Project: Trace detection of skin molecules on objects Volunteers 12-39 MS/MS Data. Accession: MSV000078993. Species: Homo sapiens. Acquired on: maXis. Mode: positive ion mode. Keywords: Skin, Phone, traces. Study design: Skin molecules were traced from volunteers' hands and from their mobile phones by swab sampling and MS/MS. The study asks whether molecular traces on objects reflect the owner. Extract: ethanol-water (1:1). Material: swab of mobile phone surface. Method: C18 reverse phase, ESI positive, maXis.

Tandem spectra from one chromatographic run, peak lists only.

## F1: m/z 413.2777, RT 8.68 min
Big peaks: 411.3714,388.9543,329.2429,274.9265,377.3277,85.8951,411.2988,247.2383,411.2473,236.2167,249.2530,149.1334,394.3617,367.3739

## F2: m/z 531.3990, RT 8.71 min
Big peaks: 529.3789,486.3951,200.9582,507.9973,528.8378,173.1513,355.2780,226.9777,163.1116,117.0892,158.9579,466.3482,383.3271,465.3739

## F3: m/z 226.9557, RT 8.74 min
Big peaks: 90.9767,158.9650
Mid-size peaks: 226.9540,185.9886,107.8622,202.9934,159.9676,160.9684,160.8340
Small peaks: 96.0814,143.9556

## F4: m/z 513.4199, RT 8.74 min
Big peaks: 513.4130
Mid-size peaks: 511.3363,413.2545,378.3332
Small peaks: 352.8538,510.3539,511.5541,448.8953,451.3677,243.9384,405.1208,158.9632,200.9501,510.8335

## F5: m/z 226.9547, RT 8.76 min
Big peaks: 90.9770,158.9643
Mid-size peaks: 79.8850,127.0780,97.0622,193.1542,160.9901,158.1365,175.1456,184.9807,145.9473,212.1810,95.0819
Small peaks: 85.1025

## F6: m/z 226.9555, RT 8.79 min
Big peaks: 90.9763,158.9642
Mid-size peaks: 159.9647,161.0152,95.0837,211.1658,90.8636,176.9685,123.1233,90.8826,101.9918,184.9860,135.0544,208.1133

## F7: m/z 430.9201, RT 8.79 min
Big peaks: 226.9474,158.9620,429.3722,90.9753
Mid-size peaks: 362.9164,157.1103,229.1638,228.9651,389.2871,411.3721,227.9552,319.3202,429.2234,180.9833

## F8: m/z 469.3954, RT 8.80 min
Big peaks: 135.0474,427.6715,367.6707,254.0730,467.3272,192.1320,467.2284,466.8201,200.9580,158.9627,402.2908,226.9475,401.3059,439.3557

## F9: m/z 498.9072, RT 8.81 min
Big peaks: 158.9632,226.9504,362.9196
Mid-size peaks: 226.9924,191.0667,495.8387,294.9468,320.8637,430.9263,496.3496,227.9462,90.9754,496.4942,363.9244

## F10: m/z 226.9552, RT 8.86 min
Big peaks: 158.9645,90.9753
Mid-size peaks: 159.9698,158.8650,118.9644,193.1542,158.9979,143.9409,100.9682,159.1409,186.1049,202.9901
Small peaks: 92.0370,148.8541

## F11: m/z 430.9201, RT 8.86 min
Big peaks: 226.9503,429.3816,158.9645,90.9773,362.9223
Mid-size peaks: 107.0856,429.3224,133.1001,149.0992,193.1201,294.9669,198.1405,215.1372,360.3333

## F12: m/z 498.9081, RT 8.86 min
Big peaks: 226.9479,158.9629,362.9165,103.0994,90.9796,169.1940,262.1044,477.4890,224.9270,360.3258,399.3091,429.2854,294.9396,362.9958
